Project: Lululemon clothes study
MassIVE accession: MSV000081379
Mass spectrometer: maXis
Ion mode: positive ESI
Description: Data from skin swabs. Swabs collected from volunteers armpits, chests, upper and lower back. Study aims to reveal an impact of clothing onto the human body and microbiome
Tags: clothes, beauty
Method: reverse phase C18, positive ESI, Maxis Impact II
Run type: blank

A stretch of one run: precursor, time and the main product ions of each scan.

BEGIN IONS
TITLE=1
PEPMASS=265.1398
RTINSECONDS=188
265.1401 100
246.0844 7
161.0370 7
108.0535 6
151.1114 6
237.0928 6
193.0535 6
207.1381 6
205.0893 5
229.1359 5
203.0977 5
206.1001 5
209.1154 5
249.1217 5
263.0397 5
206.0801 5
229.8389 4
158.0612 4
249.1571 4
101.0558 4
221.1134 4
263.0817 4
END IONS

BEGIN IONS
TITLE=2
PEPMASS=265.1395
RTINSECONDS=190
265.1399 100
209.1160 15
216.0611 7
99.0439 6
247.1289 6
235.0950 6
231.1353 5
225.1441 5
123.0786 5
249.0140 5
204.0695 5
234.9847 5
238.2195 5
207.1362 4
217.0604 4
228.0941 4
165.9949 4
191.1076 4
175.1111 4
187.0630 4
111.0739 4
168.9768 4
END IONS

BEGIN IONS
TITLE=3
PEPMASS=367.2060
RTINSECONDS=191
367.2060 100
365.1983 59
365.1363 40
193.1586 20
311.8550 20
165.1269 18
179.1090 18
305.9399 18
261.0571 17
207.0962 17
121.0632 16
182.0500 16
263.1624 15
275.0532 14
310.1693 14
240.9877 14
349.1374 14
221.1549 13
317.0320 13
349.1992 13
135.1152 13
251.1247 13
END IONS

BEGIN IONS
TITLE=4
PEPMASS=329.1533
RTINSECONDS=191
329.1576 100
155.1054 16
208.0862 16
210.0846 16
81.0676 16
311.1365 16
211.0742 15
251.0578 15
95.0868 14
213.1060 14
225.0904 14
183.0932 14
270.1148 14
99.0439 13
327.1499 13
229.1631 13
243.1256 13
168.9924 12
238.1212 12
273.1706 12
309.0795 12
253.0852 12
END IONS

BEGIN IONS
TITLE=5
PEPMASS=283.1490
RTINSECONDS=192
283.1495 100
275.1160 17
91.0544 15
97.0778 15
117.0715 15
137.0527 15
150.0484 14
107.0828 13
191.0829 12
194.0481 11
251.1335 11
273.1179 11
207.1335 11
85.0621 10
123.0411 10
138.0336 10
239.1241 10
265.1305 10
207.0934 10
223.1406 10
230.1288 10
192.0090 10
END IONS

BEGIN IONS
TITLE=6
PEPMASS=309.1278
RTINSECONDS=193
309.1312 100
214.0837 17
234.1489 16
231.1418 16
95.0517 15
194.0591 15
265.0653 15
211.0681 15
99.0415 14
185.1287 14
233.1049 14
197.0779 13
253.0795 13
209.1330 13
198.1221 12
293.1737 11
207.1401 11
291.1484 11
298.0976 11
172.1340 11
226.0983 11
266.0681 11
END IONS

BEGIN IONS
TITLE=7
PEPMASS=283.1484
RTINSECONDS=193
283.1519 100
281.0802 30
263.0718 29
223.1434 26
111.0823 25
261.1277 24
191.1075 23
260.9122 23
223.0869 22
268.1609 22
133.1018 22
227.0425 22
223.0512 21
253.0862 20
99.0795 19
237.0896 19
257.1142 19
265.1461 19
203.0948 18
265.2567 18
207.1334 14
210.0671 14
END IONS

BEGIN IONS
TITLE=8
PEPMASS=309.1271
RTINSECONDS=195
307.1496 100
291.0706 95
190.9756 90
135.0797 80
279.0975 78
291.1963 78
165.1238 75
293.2115 75
167.1078 73
281.0948 73
204.1123 70
278.9145 70
291.1657 70
251.8947 68
291.1380 68
298.1013 65
219.0278 60
255.1321 60
278.0438 60
267.0731 58
273.0588 58
281.1807 58
END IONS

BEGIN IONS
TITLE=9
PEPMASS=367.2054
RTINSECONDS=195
367.2083 100
365.1919 34
332.0924 15
291.1453 14
365.1394 13
203.1092 10
347.1756 10
292.1281 10
283.1510 9
225.1263 9
242.1051 9
99.0440 9
231.0512 9
165.0982 8
239.1242 8
245.1139 8
221.1165 8
333.2184 8
349.2029 8
163.0320 8
238.1367 8
250.1593 8
END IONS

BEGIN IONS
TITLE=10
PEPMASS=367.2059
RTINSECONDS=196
367.2092 100
349.1968 53
349.2020 31
365.2002 31
181.0496 24
264.1429 24
279.1480 24
329.2179 23
233.0771 19
249.1543 19
258.9096 19
173.0974 18
305.1784 18
143.1126 18
297.1915 18
333.1282 18
351.1991 17
357.0979 17
182.0397 16
294.2122 16
151.0702 16
324.2252 16
END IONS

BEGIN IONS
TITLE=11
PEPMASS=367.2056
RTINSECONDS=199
367.2091 100
365.1353 18
365.1949 16
183.0595 9
330.1688 8
357.1167 8
152.0778 8
204.1127 8
249.0838 8
325.1115 8
339.0756 8
344.1143 8
360.1866 8
308.2335 8
209.0300 8
211.0800 8
275.0671 8
251.1309 7
275.1695 7
143.0006 7
195.0970 7
288.1633 7
END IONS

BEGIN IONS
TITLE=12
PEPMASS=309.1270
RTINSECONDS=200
286.0716 100
163.1102 58
268.0832 53
228.1004 52
111.0783 48
171.0127 48
301.1213 48
181.0172 47
99.0480 45
173.1444 45
223.0874 45
257.2010 45
305.7036 45
114.9204 44
183.0701 44
300.1268 42
107.0829 41
201.0202 41
219.0576 39
112.9901 38
291.1728 38
109.0663 36
END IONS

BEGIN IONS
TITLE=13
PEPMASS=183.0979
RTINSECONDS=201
183.0987 100
159.9691 37
172.0664 32
137.1275 25
100.0753 23
133.0447 21
141.0899 21
165.0932 21
156.1419 19
131.9764 18
167.1054 18
169.0599 18
179.0266 18
128.0459 17
157.0266 17
148.9723 17
161.1054 17
177.9783 17
165.9721 16
109.0268 15
106.0735 11
128.9602 11
END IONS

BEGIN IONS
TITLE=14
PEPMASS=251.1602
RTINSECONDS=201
251.1617 100
193.1284 16
244.2108 15
151.0773 13
234.8478 12
98.9806 12
115.1147 12
207.0936 10
233.1084 10
143.1101 10
193.0731 10
140.1075 9
197.1147 9
233.0780 9
235.0848 7
216.9346 7
234.9485 7
233.1570 6
227.9952 5
END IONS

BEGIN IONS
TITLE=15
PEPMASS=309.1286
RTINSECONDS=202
309.1304 100
307.1588 23
175.0942 16
137.0972 15
197.0364 15
145.1062 13
185.1101 13
227.1360 13
263.1273 13
291.1910 13
211.1687 13
215.0556 12
175.1414 12
292.0978 12
192.1472 11
228.1004 11
163.1136 11
223.1327 11
257.1978 11
289.1611 11
175.0336 10
275.1923 10
END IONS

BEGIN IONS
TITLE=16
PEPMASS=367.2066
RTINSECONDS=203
367.2097 100
251.1241 37
309.1676 33
365.1866 19
365.1384 17
349.1977 11
310.1721 10
310.1451 9
250.2509 8
252.1313 8
304.0692 7
265.1388 7
205.0810 7
275.1196 7
250.1596 7
253.1291 7
350.2327 7
249.1212 6
286.1247 6
365.2398 6
121.0655 6
165.0958 6
END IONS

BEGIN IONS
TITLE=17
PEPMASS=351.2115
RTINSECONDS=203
351.2149 100
333.2090 17
194.0428 9
229.0759 8
95.0480 8
341.1193 7
349.1628 7
151.0724 7
109.0288 7
331.2332 7
246.1253 6
101.0619 6
334.2009 6
243.0638 6
251.1284 6
304.0518 6
333.1605 6
107.0850 5
167.0256 5
235.0950 5
278.0938 5
337.1051 5
END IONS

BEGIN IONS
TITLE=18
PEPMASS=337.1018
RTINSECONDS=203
337.1048 100
335.1887 76
221.0768 45
243.0948 43
298.0878 41
159.1021 35
321.1911 32
227.1179 29
335.1596 29
285.1487 28
326.1051 28
139.0182 27
157.0989 27
139.0394 26
306.0379 25
271.0914 25
127.0383 23
262.1010 23
299.0858 23
335.2612 23
121.0677 22
302.1242 22
END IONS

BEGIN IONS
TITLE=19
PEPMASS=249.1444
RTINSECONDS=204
249.1471 100
167.0101 23
223.0040 21
207.0563 20
205.1209 13
153.0936 13
224.9502 12
230.9908 12
161.9964 11
219.0339 10
171.0074 9
203.0157 9
175.0520 7
END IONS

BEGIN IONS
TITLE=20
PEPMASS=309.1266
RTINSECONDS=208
251.1495 100
293.2219 94
225.1167 92
249.1306 83
291.1216 83
154.0684 81
167.1105 81
181.0788 81
133.0515 78
156.0796 78
165.0880 78
230.0776 72
275.2007 72
307.1153 69
139.1098 67
193.0951 67
205.1151 67
275.1790 67
132.0862 64
245.1061 64
273.0359 64
133.1043 61
END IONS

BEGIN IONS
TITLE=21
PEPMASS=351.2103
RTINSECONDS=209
351.2154 100
349.1934 39
349.1523 17
293.1455 15
299.1649 15
277.1414 12
100.0454 12
307.1537 12
235.0644 11
325.1181 11
288.0513 11
153.9523 10
177.0920 10
197.1202 10
349.2605 10
219.0839 10
267.1513 9
349.0893 9
152.1145 8
236.0149 8
335.1881 8
238.8687 7
END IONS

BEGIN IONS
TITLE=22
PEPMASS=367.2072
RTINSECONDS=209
365.1942 100
367.2060 68
309.1727 38
251.1218 29
284.1104 26
290.1303 24
165.0822 24
282.0966 24
101.0599 22
351.1089 22
349.2680 21
267.1578 20
293.1333 20
125.0796 19
351.0641 19
351.2134 19
350.1993 19
99.0440 18
233.1569 17
257.1465 16
337.1233 16
142.9528 15
END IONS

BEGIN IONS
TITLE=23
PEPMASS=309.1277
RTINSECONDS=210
309.1288 100
293.2107 24
99.0816 22
217.0693 22
276.9888 20
291.1419 19
95.0868 19
307.1507 18
156.0447 17
265.0591 17
209.1188 17
227.1958 17
242.0493 17
307.1958 17
99.0420 16
216.0524 16
95.0499 15
191.1050 15
235.1681 15
275.0995 15
290.1471 15
159.1146 15
END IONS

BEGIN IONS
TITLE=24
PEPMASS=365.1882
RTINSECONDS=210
165.0880 100
363.1813 97
225.1035 79
324.0703 76
139.0792 67
267.0275 52
309.1617 50
314.0853 50
320.0070 50
196.0646 48
305.2083 48
349.2025 48
109.1015 47
221.1520 47
320.2457 47
290.0963 45
181.0814 43
191.1077 43
311.2295 43
324.1026 43
277.1446 41
221.0809 40
END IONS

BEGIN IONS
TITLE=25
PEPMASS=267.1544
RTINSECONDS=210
267.1562 100
143.0861 22
165.1366 21
127.0719 18
95.0479 16
171.1193 16
225.0427 15
147.0436 14
199.0597 14
251.1881 14
211.0354 13
253.0845 13
249.1147 12
249.1505 11
251.1273 11
135.1153 11
154.1227 10
93.0683 9
230.1198 7
END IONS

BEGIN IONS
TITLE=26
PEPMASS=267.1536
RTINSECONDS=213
267.1564 100
248.1412 21
235.0886 17
191.1076 17
95.0828 16
249.1419 15
179.1090 14
227.0186 13
137.0947 13
250.9347 13
188.9170 12
153.0491 11
195.1064 10
225.0874 9
248.0878 9
166.0822 9
229.0937 9
251.1208 8
265.0946 8
260.9831 7
250.1592 6
END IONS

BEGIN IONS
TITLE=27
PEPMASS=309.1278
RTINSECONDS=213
309.1291 100
265.0902 24
290.1232 23
170.0710 22
205.1292 22
175.0044 21
270.0461 21
180.0564 20
266.1852 20
286.0746 20
113.1000 19
133.0950 19
199.0989 19
268.1122 17
275.2098 17
178.9864 17
107.0910 16
205.1035 16
215.1020 16
222.1095 16
153.0146 16
292.1859 16
END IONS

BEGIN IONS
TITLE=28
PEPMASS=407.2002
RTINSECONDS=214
407.2047 100
405.1966 53
137.0947 47
251.1273 31
260.0510 30
307.1639 28
236.0576 26
266.1074 26
202.0944 25
327.0419 25
390.1984 25
180.9929 24
273.1641 24
252.9072 24
333.1602 24
192.0670 22
343.1870 22
238.0107 21
368.1322 21
387.1752 21
225.1233 21
239.1241 21
END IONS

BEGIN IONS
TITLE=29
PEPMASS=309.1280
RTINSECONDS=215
309.1297 100
245.0490 32
286.0701 32
113.0577 21
293.1399 18
155.1033 17
305.0908 17
307.1833 17
230.0775 15
232.0724 15
165.0368 15
247.1384 15
263.0559 14
271.0879 14
283.0404 14
245.0204 14
249.1461 14
257.0506 14
265.1007 14
213.1729 13
220.0487 13
265.0526 13
END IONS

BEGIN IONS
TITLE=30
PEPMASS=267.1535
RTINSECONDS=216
267.1568 100
179.0184 21
245.1170 19
236.1188 18
196.1260 16
265.1369 16
149.0743 16
249.1807 16
158.0337 15
177.0495 15
201.0454 15
213.0217 14
250.9758 13
249.1430 12
223.0396 12
219.1516 11
245.8440 11
213.1293 10
231.1754 9
250.0806 7
END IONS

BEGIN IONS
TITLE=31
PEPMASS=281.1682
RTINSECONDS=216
107.0499 100
121.0654 37
200.1401 36
121.0260 35
265.1499 32
223.1675 29
195.0954 26
187.1149 24
189.1262 23
235.1833 22
263.1723 22
265.0786 22
245.0391 21
176.9832 20
237.0224 20
260.9285 20
147.0750 19
179.1384 18
211.0701 18
234.0760 17
97.1053 16
225.1502 15
END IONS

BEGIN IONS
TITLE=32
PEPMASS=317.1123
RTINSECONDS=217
317.1154 100
107.0488 47
98.9747 34
185.0445 33
189.1263 24
283.1804 17
291.0350 15
176.0330 15
275.0603 14
249.0280 14
284.1689 13
219.0222 12
158.9932 12
231.0683 12
194.0397 11
182.9956 10
238.0571 10
149.0631 10
194.9622 10
314.0928 10
159.1173 10
258.0785 10
END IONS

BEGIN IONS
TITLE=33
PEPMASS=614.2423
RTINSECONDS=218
283.1694 100
307.1718 69
441.1543 69
317.1142 66
339.1304 58
301.1896 57
379.1840 54
231.0697 51
107.0506 48
267.0409 48
372.6860 48
161.1004 47
429.1002 45
612.3073 45
268.1649 44
501.1878 44
614.2494 44
139.1710 43
247.1451 42
146.0314 41
201.0062 41
349.1728 41
END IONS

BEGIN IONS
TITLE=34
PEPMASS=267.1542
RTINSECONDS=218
267.1579 100
207.1396 25
161.0600 17
127.0766 15
158.1040 15
234.0611 15
105.0642 14
174.0602 14
209.1191 12
253.0406 12
99.0461 11
191.0612 11
189.1310 11
249.1465 11
222.1574 10
250.1471 10
212.7867 9
247.0793 9
123.1164 8
201.0062 8
203.0385 8
183.0270 7
END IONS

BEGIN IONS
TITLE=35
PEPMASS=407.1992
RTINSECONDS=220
407.2048 100
251.1193 22
405.2158 22
389.1961 20
233.0814 19
183.0973 17
307.1229 15
101.0618 15
212.9613 14
351.0799 14
293.1385 14
359.0954 14
184.0768 13
252.1009 13
299.1001 13
351.1918 13
389.2481 13
211.1314 12
341.0699 12
179.0616 12
244.1303 12
275.1267 12
END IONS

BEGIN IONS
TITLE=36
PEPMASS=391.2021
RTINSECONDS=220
193.0900 100
245.1382 100
247.1391 95
273.0957 92
154.0638 89
205.9835 89
389.2520 89
258.1391 87
235.0924 84
334.1615 81
197.1290 76
239.1433 76
249.1060 76
347.1913 76
251.0932 73
265.1376 73
129.0532 70
202.1119 70
285.0382 70
158.0892 68
219.0137 65
269.0334 65
END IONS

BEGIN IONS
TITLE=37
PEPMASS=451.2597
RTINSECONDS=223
218.0831 100
449.3620 98
415.2051 93
406.2213 90
157.1015 83
363.3758 83
422.9796 83
109.0289 80
282.0935 80
348.0858 80
196.1318 78
449.2148 78
381.2076 76
449.2540 73
273.1776 71
357.1014 71
403.2006 71
419.2485 71
227.0641 68
278.1040 68
293.1813 68
432.1252 68
END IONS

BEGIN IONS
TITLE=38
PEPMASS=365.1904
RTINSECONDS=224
365.1931 100
195.1012 71
363.1748 44
165.1165 29
279.0382 25
194.0597 24
356.1803 24
151.0359 22
155.1086 22
248.1355 22
183.1080 21
249.1498 21
295.1147 21
329.1853 21
239.0723 21
124.0463 20
345.2270 20
175.1313 19
193.1231 19
231.0457 19
214.1106 18
258.0931 18
END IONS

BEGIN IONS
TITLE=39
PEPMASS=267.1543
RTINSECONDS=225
267.1556 100
238.0665 40
248.0979 35
209.0645 26
247.0795 26
250.1473 24
257.0754 23
249.1493 22
121.1007 20
185.1049 20
231.1425 18
233.1496 18
191.1412 17
212.0699 17
263.0598 15
248.0383 14
217.0756 13
265.1051 12
205.0841 11
250.0874 10
250.8722 8
END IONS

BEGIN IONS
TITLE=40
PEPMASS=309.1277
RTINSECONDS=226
309.1304 100
293.2071 36
127.1116 35
211.1696 33
292.2000 32
245.1672 25
239.1861 24
193.1629 22
255.8773 22
189.0460 21
284.9235 21
235.1714 19
297.1535 19
275.1990 18
129.0914 17
215.1417 17
291.2510 17
113.0960 17
123.0800 17
155.0961 16
221.0694 16
285.9362 15
END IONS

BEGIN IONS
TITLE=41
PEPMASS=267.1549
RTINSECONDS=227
267.1568 100
249.1462 23
124.0771 18
249.1777 18
257.1209 18
189.1307 16
265.2310 15
245.0766 14
153.0911 14
213.1032 14
123.0367 13
151.0748 13
151.0944 13
233.1204 13
245.0392 13
249.1211 13
209.1131 12
227.0938 12
241.0775 12
248.9859 12
251.0327 12
223.0932 11
END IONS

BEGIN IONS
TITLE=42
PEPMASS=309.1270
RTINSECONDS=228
309.1311 100
293.2073 21
193.1589 12
307.1538 11
123.0744 9
153.1109 9
125.0942 9
298.0397 8
231.1332 8
85.0310 8
91.0553 8
147.1186 8
195.1012 8
99.0421 7
109.1016 7
207.1407 7
107.0850 7
244.1206 7
281.1457 6
155.1432 6
193.1284 6
163.1110 6
END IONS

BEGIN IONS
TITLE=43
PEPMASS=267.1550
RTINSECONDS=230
267.1537 100
217.0695 29
249.1478 26
251.1518 26
151.0700 24
99.0421 24
195.0650 22
223.1618 22
145.1015 21
186.0786 20
251.0865 20
167.0334 18
185.1182 18
152.0630 17
123.0832 16
219.0782 16
243.0173 14
221.1523 12
202.1088 12
235.8560 8
END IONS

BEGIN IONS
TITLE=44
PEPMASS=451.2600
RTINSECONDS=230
449.2532 100
425.1161 55
265.1502 43
231.1120 40
247.0886 40
267.1572 40
246.1692 38
278.2500 38
310.8962 38
279.1140 37
391.0923 37
432.2433 37
351.0905 36
355.1358 36
367.1284 36
377.1976 36
221.0486 35
259.1273 35
334.1610 35
396.9864 35
405.1542 35
135.0784 34
END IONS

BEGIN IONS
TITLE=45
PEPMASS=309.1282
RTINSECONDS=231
309.1266 100
113.0981 19
215.1082 17
224.1089 16
140.0769 15
143.0863 14
181.1218 14
211.1704 14
99.0817 13
169.1153 13
175.0679 13
251.1970 13
265.1081 13
136.0801 12
195.1763 12
235.1012 12
167.0823 11
183.1159 11
293.2018 11
131.0834 11
139.0770 11
175.1232 11
END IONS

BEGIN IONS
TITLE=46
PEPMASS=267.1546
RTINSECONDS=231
267.1530 100
253.0089 31
205.0953 29
249.1467 27
237.0350 25
185.1183 23
199.0796 22
246.0973 22
263.0208 21
167.0669 19
189.1200 18
187.1424 16
231.1363 15
247.0918 14
251.1118 11
113.0621 10
END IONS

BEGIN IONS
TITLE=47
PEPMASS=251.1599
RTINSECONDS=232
251.1626 100
230.1231 16
224.0880 15
127.0810 13
247.1325 12
83.0212 11
211.1369 11
238.0970 10
125.0975 9
167.0205 9
216.7997 9
135.0784 8
233.1115 7
215.0235 6
233.0811 6
207.0880 5
END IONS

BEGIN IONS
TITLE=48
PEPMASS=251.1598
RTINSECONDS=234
251.1618 100
234.1553 8
204.1010 8
234.9850 6
233.1538 6
137.0948 6
95.0829 5
123.0787 5
233.9664 5
174.1047 4
219.0190 4
234.9514 4
133.9650 4
131.0673 4
233.0839 4
249.0739 4
205.1351 4
229.9960 3
219.1016 2
END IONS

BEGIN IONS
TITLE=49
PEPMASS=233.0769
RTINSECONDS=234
233.0788 100
180.0458 26
143.1052 23
215.1197 22
224.0937 22
193.0730 21
189.1088 20
154.0635 18
225.1085 18
175.1152 18
223.1229 18
193.0508 16
181.0788 16
215.0496 15
185.0693 14
199.0416 12
157.1238 10
143.0766 7
168.9485 6
END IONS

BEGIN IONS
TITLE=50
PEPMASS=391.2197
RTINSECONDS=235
262.1166 100
171.1006 96
373.2010 72
203.1264 69
305.1083 62
167.0744 56
91.0544 52
138.0969 52
351.3813 51
222.1079 49
348.2712 48
389.2550 48
389.1927 46
107.0870 45
234.1340 45
249.0639 42
345.1416 42
355.2107 42
146.0697 41
357.0747 41
225.0428 39
245.1391 39
END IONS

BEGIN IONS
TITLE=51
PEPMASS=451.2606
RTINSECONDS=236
451.2638 100
449.2518 39
251.1533 25
449.1910 21
449.2219 21
219.0868 20
229.1210 20
153.0492 19
284.1204 17
375.1078 16
140.1263 15
181.0493 15
193.1172 15
221.1491 15
311.2226 15
400.2186 15
94.0816 14
235.1743 14
309.1322 14
276.1874 14
319.1882 14
268.0244 13
END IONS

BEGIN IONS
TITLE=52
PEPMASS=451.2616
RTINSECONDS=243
451.2671 100
335.1841 65
449.2485 48
252.1322 19
349.1976 18
267.1128 17
205.1125 16
376.1812 16
393.2280 16
433.2530 16
295.1831 14
363.2013 14
99.0461 13
188.0972 13
301.0800 13
377.1923 13
225.1099 13
267.1339 13
349.0786 13
264.1589 12
312.1828 12
366.1447 12
END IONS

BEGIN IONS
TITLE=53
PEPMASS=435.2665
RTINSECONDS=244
435.2688 100
175.0966 19
297.0054 17
401.2144 16
95.0848 16
292.3459 15
121.0698 15
244.1856 14
247.0820 13
252.1318 13
285.0710 13
418.2697 12
321.1229 12
235.0917 12
335.1696 11
365.2224 11
140.0791 11
157.0888 11
179.1010 11
184.0979 11
217.1455 11
227.1237 11
END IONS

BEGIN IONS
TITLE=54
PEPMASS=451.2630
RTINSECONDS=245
451.2692 100
335.1791 44
449.2470 28
449.2085 20
209.0784 16
213.0740 15
279.1539 15
173.0918 14
249.0581 14
275.1325 14
194.0897 14
249.1366 14
261.1055 14
135.0875 13
213.1002 13
333.2094 13
433.2526 13
155.0686 13
165.0521 13
247.0820 13
300.1126 13
306.1177 13
END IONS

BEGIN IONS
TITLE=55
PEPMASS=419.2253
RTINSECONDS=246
401.2083 100
261.1057 84
174.0546 64
228.1332 59
286.1210 59
316.0895 59
399.1354 59
229.1390 57
189.1198 52
231.1209 52
125.0951 51
149.0921 51
177.0865 51
403.2359 51
173.0656 49
145.0533 48
227.1280 48
228.0941 48
232.0906 48
129.0912 44
327.1715 44
171.1010 43
END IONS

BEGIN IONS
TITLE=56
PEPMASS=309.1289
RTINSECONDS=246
309.1309 100
111.0781 24
225.1233 23
123.0808 22
256.1382 21
177.0945 20
263.0526 20
246.1157 19
168.0617 19
293.1740 19
178.9944 17
255.1734 17
268.2981 17
160.9662 17
262.1877 17
181.0331 16
217.0546 16
307.2197 15
277.0882 15
286.1048 15
291.0772 14
307.1848 14
END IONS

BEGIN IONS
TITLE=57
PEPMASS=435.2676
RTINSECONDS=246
435.2695 100
245.1330 39
401.2214 28
261.1044 21
319.1474 19
213.1176 19
293.1705 14
227.1295 13
433.2197 13
89.8951 13
306.1595 13
359.1434 13
378.1995 13
418.1964 13
172.1002 12
304.1140 12
343.0836 12
143.1075 12
399.2548 12
235.2474 11
379.2497 11
398.1890 11
END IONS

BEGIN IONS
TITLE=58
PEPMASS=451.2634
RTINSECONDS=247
451.2673 100
449.2525 38
309.1685 28
99.0420 21
223.0901 17
293.1365 16
413.2063 16
433.1638 15
251.1216 15
123.0499 14
202.0859 14
348.2190 14
191.1022 13
225.1114 13
95.0907 13
248.1664 13
165.0726 13
249.1524 13
251.0822 13
227.0667 12
179.0690 12
276.1244 12
END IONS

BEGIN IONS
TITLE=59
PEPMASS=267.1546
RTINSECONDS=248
267.1569 100
207.1367 12
181.1084 11
187.0606 10
209.0903 9
215.0177 9
142.0400 9
210.1224 8
109.0601 8
111.0804 8
239.1583 7
255.1102 7
107.0871 7
230.9335 7
139.0606 6
250.1408 6
165.1240 5
END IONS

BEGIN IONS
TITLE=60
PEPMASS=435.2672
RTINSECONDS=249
435.2671 100
433.2498 16
277.0952 16
289.1883 14
367.1856 14
374.0366 14
231.1605 14
213.1183 13
235.1103 13
171.1039 12
291.1966 12
297.1432 12
334.1646 12
363.2201 12
374.7495 12
379.1766 12
433.2154 12
137.0623 11
152.0802 11
377.2060 11
417.2444 11
252.1005 11
END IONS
